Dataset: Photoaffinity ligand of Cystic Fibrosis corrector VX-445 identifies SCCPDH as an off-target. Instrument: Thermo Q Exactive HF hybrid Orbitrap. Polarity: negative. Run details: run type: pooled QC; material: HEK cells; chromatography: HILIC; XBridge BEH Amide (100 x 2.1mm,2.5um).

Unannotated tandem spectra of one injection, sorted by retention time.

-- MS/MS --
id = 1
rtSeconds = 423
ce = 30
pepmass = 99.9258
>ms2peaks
63.3870 | 4
99.9258 | 100

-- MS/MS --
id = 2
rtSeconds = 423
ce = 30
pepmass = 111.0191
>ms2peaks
78.9590 | 100

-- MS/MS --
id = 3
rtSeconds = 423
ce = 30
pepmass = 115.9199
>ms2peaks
65.0144 | 9
89.0146 | 20
99.9259 | 100
100.9052 | 9

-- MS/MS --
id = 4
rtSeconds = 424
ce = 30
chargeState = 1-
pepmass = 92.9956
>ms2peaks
65.0145 | 22
84.0701 | 8
92.9958 | 100

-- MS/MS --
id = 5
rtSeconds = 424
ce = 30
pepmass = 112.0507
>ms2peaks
55.0485 | 3
68.9958 | 54
78.9590 | 23
78.9914 | 4
101.0896 | 4
112.0509 | 100

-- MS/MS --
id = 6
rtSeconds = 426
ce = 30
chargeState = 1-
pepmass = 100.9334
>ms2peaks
52.9144 | 4
80.9965 | 3
95.0859 | 3
100.9333 | 100

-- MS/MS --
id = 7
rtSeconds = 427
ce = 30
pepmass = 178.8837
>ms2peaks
69.9913 | 2
78.9590 | 100
92.9955 | 5
110.9845 | 41

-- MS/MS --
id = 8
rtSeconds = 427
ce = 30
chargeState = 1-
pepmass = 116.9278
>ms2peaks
99.9260 | 24
116.9279 | 100

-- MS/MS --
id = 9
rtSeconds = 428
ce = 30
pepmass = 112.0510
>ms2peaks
56.0144 | 6
68.9957 | 49
78.9589 | 15
103.0723 | 7
112.0508 | 100

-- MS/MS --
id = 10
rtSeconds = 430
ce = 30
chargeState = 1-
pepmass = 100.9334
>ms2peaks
56.7802 | 3
59.3336 | 3
67.5234 | 3
99.0750 | 3
100.9333 | 100

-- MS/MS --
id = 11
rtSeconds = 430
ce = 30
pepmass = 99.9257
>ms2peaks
99.9257 | 100

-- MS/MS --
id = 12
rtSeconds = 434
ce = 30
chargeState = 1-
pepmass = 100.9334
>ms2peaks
55.7511 | 3
59.2537 | 3
61.2016 | 4
63.5264 | 4
100.9333 | 100

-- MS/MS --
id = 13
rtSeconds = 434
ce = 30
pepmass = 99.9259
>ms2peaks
70.9105 | 3
77.0528 | 3
81.3615 | 3
99.9258 | 100

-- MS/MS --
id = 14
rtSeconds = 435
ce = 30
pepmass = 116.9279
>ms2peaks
74.0248 | 1
99.9258 | 25
116.9278 | 100

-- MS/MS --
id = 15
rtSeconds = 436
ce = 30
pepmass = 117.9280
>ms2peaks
72.0091 | 37
74.0248 | 100
117.9281 | 4

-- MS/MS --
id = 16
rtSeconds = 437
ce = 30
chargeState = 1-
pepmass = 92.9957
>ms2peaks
65.0147 | 19
65.9986 | 12
92.9959 | 100

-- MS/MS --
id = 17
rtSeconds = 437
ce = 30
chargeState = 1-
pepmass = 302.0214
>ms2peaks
61.9881 | 6
99.9258 | 17
110.0240 | 100
111.0078 | 5
115.9206 | 8
128.0344 | 26
196.0613 | 8
202.9880 | 9
210.0226 | 4
210.0420 | 7
240.0506 | 32
258.0307 | 4
267.0995 | 5
284.0401 | 6

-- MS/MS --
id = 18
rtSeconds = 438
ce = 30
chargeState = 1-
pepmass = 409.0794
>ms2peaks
70.9537 | 25
208.7655 | 100
290.0300 | 50
382.0720 | 35

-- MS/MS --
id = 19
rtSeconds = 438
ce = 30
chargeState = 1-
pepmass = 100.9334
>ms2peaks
55.9345 | 4
62.8635 | 4
73.8073 | 3
100.9334 | 100

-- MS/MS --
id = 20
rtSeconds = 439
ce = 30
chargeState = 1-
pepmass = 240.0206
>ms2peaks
66.0110 | 5
74.9470 | 6
99.9259 | 66
109.9329 | 7
110.0241 | 100
115.9201 | 9
116.9280 | 10
128.0343 | 13
156.9824 | 8
201.0098 | 34
202.9886 | 34
208.2461 | 5
235.7531 | 7

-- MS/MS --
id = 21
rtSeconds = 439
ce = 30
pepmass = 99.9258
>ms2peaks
50.7410 | 4
51.7852 | 4
54.5068 | 4
63.3160 | 3
73.1932 | 4
83.6597 | 3
99.9258 | 100

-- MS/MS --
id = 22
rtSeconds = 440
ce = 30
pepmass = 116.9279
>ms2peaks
72.0090 | 1
74.0248 | 4
99.9258 | 25
116.9278 | 100

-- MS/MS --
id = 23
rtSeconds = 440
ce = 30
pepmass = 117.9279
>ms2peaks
72.0091 | 34
74.0248 | 100
117.9276 | 2

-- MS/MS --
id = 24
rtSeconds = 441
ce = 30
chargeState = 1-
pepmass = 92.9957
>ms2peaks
58.4637 | 7
59.5141 | 7
65.0146 | 23
82.2970 | 7
92.9957 | 100

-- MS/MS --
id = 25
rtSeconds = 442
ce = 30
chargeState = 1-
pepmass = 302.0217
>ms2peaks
61.9882 | 22
99.9261 | 7
110.0240 | 100
111.0079 | 3
115.9200 | 3
128.0345 | 26
152.0707 | 4
182.0443 | 4
196.0613 | 5
201.0092 | 3
202.9889 | 5
240.0511 | 30
261.2202 | 2
284.0419 | 4

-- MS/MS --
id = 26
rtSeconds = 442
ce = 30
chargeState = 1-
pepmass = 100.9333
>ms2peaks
99.9259 | 100
100.9333 | 75

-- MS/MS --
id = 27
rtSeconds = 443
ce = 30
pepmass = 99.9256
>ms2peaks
51.4911 | 3
66.8178 | 3
81.1490 | 3
96.0279 | 3
99.9258 | 100

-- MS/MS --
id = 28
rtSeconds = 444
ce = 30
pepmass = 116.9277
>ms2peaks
73.0295 | 1
74.0247 | 2
99.9258 | 25
116.9278 | 100

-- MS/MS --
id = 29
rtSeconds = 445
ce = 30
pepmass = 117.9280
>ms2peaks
72.0092 | 35
74.0248 | 100
117.9280 | 8

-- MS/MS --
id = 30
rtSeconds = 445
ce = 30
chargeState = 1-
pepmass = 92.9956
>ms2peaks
54.6051 | 6
65.0145 | 19
92.9957 | 100

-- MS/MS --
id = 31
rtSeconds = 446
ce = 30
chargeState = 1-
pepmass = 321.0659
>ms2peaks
78.9591 | 100
96.9695 | 19
110.0239 | 48
111.0074 | 8
111.0274 | 42
125.0350 | 39
128.0342 | 16
129.0376 | 13
158.9255 | 8
160.9406 | 10
176.9950 | 18
195.0054 | 66
216.9895 | 10
241.0551 | 47

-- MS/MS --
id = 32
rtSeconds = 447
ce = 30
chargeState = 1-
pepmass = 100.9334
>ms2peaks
61.1785 | 5
100.9334 | 100

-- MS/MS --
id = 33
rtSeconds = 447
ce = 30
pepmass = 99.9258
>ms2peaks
63.2728 | 4
69.3929 | 4
83.0752 | 4
93.9132 | 4
99.9259 | 100

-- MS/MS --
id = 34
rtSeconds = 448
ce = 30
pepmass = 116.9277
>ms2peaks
74.0247 | 1
99.9257 | 26
116.9277 | 100

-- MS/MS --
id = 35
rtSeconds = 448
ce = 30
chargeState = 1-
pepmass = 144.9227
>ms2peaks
51.2050 | 57
56.7583 | 46
70.3736 | 60
71.1697 | 56
106.6888 | 67
115.9203 | 100
118.7441 | 55

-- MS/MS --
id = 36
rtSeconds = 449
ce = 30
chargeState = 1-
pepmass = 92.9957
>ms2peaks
58.1613 | 12
58.3728 | 12
65.0144 | 38
65.4241 | 12
65.4525 | 14
87.7544 | 13
92.9957 | 100

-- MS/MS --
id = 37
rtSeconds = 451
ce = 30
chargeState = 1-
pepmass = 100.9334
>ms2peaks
55.1081 | 4
57.1148 | 4
60.1203 | 4
71.7123 | 5
76.4838 | 4
100.9333 | 100

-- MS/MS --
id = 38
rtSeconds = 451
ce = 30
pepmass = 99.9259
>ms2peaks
58.9866 | 4
69.7180 | 3
97.2076 | 4
99.9258 | 100

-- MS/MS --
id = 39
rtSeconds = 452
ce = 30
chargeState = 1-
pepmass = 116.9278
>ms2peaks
99.9258 | 27
116.9278 | 100

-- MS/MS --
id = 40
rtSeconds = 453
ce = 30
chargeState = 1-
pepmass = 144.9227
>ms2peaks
53.2455 | 27
63.3132 | 30
67.5318 | 25
110.3238 | 32
115.9201 | 100
130.0382 | 30

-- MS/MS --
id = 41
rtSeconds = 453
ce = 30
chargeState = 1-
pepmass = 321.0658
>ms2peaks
78.9592 | 34
110.0239 | 100
111.0083 | 14
111.0275 | 74
112.1129 | 12
118.1325 | 9
125.0342 | 12
128.0348 | 28
129.0381 | 28
195.0052 | 26
195.8444 | 12
241.0546 | 84

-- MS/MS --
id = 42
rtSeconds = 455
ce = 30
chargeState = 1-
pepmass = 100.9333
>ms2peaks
55.4069 | 3
98.7073 | 3
100.9333 | 100

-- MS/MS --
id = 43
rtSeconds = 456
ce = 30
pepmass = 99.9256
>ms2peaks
55.4056 | 3
62.5787 | 3
99.9258 | 100

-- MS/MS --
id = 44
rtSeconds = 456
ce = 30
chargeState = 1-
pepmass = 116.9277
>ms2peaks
99.9258 | 26
111.0177 | 1
116.9278 | 100

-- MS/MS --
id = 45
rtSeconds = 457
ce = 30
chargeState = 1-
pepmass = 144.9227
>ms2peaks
66.7984 | 36
75.4852 | 35
115.9194 | 100
116.9649 | 40

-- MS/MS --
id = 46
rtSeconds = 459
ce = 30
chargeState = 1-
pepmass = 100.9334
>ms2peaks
54.4348 | 2
100.9332 | 100

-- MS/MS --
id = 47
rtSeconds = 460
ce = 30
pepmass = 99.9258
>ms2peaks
77.5947 | 3
99.9259 | 100

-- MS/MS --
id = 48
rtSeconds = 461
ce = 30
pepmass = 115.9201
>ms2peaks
89.0147 | 48
99.9258 | 100
115.9203 | 36

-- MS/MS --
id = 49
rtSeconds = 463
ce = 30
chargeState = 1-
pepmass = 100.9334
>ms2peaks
99.9257 | 100
100.9331 | 86

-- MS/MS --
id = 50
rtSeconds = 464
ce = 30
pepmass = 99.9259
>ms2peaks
56.7630 | 3
62.9122 | 4
84.3315 | 3
99.9259 | 100

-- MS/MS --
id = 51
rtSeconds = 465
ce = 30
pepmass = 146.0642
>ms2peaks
102.0559 | 100
128.0347 | 39

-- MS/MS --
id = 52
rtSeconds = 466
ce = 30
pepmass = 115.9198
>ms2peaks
58.9892 | 12
65.0143 | 17
74.9872 | 14
89.0146 | 36
99.9258 | 100
115.9202 | 19

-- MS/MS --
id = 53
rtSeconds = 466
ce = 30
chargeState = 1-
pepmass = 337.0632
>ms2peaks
96.9697 | 3
102.0558 | 21
128.0347 | 24
146.0454 | 100
168.0275 | 4
319.0407 | 5

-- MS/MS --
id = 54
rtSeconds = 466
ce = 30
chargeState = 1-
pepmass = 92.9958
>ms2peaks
65.0144 | 43
65.9985 | 17
92.9955 | 100

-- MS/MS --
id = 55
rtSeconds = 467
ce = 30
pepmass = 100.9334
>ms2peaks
57.0594 | 3
77.9280 | 4
100.9334 | 100

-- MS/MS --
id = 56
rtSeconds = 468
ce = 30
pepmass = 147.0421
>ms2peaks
102.0559 | 30
103.0593 | 100
104.0603 | 3
129.0384 | 48
130.0398 | 3

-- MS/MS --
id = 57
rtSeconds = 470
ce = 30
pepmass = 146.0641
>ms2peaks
102.0559 | 100
128.0347 | 38

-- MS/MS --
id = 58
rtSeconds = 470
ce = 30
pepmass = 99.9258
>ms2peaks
56.4655 | 6
65.5059 | 6
67.9356 | 7
80.2647 | 6
99.9259 | 100

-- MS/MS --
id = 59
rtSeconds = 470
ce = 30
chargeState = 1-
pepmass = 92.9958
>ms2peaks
65.0144 | 37
67.9959 | 16
92.9958 | 100

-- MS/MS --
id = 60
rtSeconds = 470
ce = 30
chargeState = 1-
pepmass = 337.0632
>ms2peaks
102.0559 | 19
128.0346 | 23
146.0453 | 100
168.0276 | 6
319.0409 | 4

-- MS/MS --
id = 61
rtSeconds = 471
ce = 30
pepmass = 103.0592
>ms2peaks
64.8904 | 9
72.0091 | 36
74.0248 | 100
74.3329 | 12
81.2010 | 10

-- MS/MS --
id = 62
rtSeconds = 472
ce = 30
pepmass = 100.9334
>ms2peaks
99.9256 | 100
100.9331 | 93

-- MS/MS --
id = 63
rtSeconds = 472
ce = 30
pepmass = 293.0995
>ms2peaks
55.7462 | 31
56.5719 | 29
67.1070 | 34
71.4065 | 40
71.6435 | 31
90.2996 | 31
115.5187 | 38
146.0441 | 45
209.4631 | 100
247.7049 | 42

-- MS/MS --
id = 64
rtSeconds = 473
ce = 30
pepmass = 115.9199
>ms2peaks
57.8558 | 11
89.0145 | 23
89.2079 | 12
99.7488 | 13
99.9257 | 100

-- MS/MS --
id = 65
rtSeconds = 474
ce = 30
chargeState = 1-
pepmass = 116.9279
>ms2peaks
99.9259 | 26
116.9278 | 100

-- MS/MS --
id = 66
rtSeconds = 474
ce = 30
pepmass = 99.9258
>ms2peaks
58.6857 | 4
63.3897 | 4
88.6957 | 5
96.7832 | 5
97.5720 | 4
99.9258 | 100

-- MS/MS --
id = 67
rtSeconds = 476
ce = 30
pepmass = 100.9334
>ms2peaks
74.9479 | 3
86.9342 | 3
100.9334 | 100

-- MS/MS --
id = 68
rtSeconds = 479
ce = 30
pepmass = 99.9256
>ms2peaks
50.3159 | 3
58.7809 | 3
92.1511 | 4
93.1128 | 4
99.9259 | 100

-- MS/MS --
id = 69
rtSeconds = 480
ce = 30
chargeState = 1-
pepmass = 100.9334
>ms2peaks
51.8391 | 4
52.5454 | 4
54.1017 | 4
67.2390 | 3
72.9657 | 4
100.9334 | 100

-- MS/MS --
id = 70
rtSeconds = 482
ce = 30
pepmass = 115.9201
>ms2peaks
50.0662 | 12
65.0145 | 17
89.0144 | 53
99.9260 | 100
115.9201 | 17

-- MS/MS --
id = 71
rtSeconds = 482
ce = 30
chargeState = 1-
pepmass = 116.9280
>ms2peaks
99.9257 | 26
116.9278 | 100

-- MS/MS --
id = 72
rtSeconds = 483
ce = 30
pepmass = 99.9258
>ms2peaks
52.3255 | 3
55.9372 | 4
92.8807 | 4
99.9259 | 100

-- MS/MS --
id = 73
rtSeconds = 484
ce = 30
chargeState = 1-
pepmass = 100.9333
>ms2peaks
60.4348 | 3
65.2544 | 4
74.4551 | 3
94.8790 | 3
100.9334 | 100

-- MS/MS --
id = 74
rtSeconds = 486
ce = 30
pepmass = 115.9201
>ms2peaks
64.0374 | 16
65.0144 | 20
78.0597 | 16
89.0146 | 60
99.9259 | 100
115.9197 | 23

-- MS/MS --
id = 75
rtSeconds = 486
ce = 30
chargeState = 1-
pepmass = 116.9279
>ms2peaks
99.9259 | 25
116.9279 | 100

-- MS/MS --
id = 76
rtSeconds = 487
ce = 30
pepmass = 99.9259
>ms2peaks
51.6379 | 4
56.5239 | 4
56.8594 | 4
75.1902 | 5
99.9258 | 100

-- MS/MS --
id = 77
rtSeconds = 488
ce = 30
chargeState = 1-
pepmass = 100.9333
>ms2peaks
99.9258 | 100
100.9333 | 91

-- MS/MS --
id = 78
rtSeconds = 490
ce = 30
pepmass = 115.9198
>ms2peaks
59.6574 | 17
59.6861 | 17
89.0146 | 75
99.9257 | 100

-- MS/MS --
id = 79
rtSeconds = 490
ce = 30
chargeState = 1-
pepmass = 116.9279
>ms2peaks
50.3868 | 1
95.1425 | 1
99.9259 | 26
116.9280 | 100

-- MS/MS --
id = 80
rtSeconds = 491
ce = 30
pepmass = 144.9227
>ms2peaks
66.2356 | 79
112.8733 | 100

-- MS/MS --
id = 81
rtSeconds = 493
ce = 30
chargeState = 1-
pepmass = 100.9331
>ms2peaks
57.5227 | 8
100.9332 | 100

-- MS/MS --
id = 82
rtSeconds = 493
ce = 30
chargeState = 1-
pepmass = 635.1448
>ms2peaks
128.0344 | 4
150.0165 | 3
181.0592 | 6
207.0384 | 4
221.0544 | 4
238.0807 | 8
250.0793 | 3
294.0711 | 8
306.0785 | 4
308.8792 | 2
328.0587 | 100
547.4553 | 2
573.5450 | 2

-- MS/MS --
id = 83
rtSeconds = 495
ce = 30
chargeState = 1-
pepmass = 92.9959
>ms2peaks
65.0141 | 43
69.7673 | 18
92.9958 | 100

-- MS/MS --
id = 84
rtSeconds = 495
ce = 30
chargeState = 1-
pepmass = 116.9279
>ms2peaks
57.8769 | 1
73.7762 | 2
99.9259 | 27
116.9280 | 100

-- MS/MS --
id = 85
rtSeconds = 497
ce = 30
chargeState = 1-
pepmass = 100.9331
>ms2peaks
59.5295 | 9
81.8906 | 10
84.2770 | 10
100.9331 | 100

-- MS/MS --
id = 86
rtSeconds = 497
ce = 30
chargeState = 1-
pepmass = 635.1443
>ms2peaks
128.0347 | 3
150.0164 | 2
167.0436 | 2
181.0591 | 4
207.0393 | 5
221.0537 | 3
238.0815 | 8
250.0822 | 3
253.0278 | 3
294.0710 | 8
306.0777 | 3
328.0586 | 100
328.1041 | 3

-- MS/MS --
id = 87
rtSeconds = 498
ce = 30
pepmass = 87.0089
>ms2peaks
82.7129 | 68
87.0091 | 100

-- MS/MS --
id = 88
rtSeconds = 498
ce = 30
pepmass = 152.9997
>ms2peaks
68.9983 | 71
78.9590 | 33
80.9652 | 49
89.0046 | 100
102.0168 | 21
104.9954 | 92
132.9911 | 49
152.9962 | 88

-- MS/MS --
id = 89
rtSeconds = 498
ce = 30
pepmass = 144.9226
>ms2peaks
104.9953 | 100
130.0764 | 60

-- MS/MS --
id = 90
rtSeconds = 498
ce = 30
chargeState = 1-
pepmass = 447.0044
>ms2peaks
90.9966 | 15
98.1227 | 15
115.8943 | 16
196.8953 | 37
197.8949 | 27
274.0028 | 16
354.9941 | 100

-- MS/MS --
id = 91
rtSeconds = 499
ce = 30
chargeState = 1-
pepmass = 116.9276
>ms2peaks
73.0293 | 1
99.9258 | 26
100.9259 | 1
116.9278 | 100
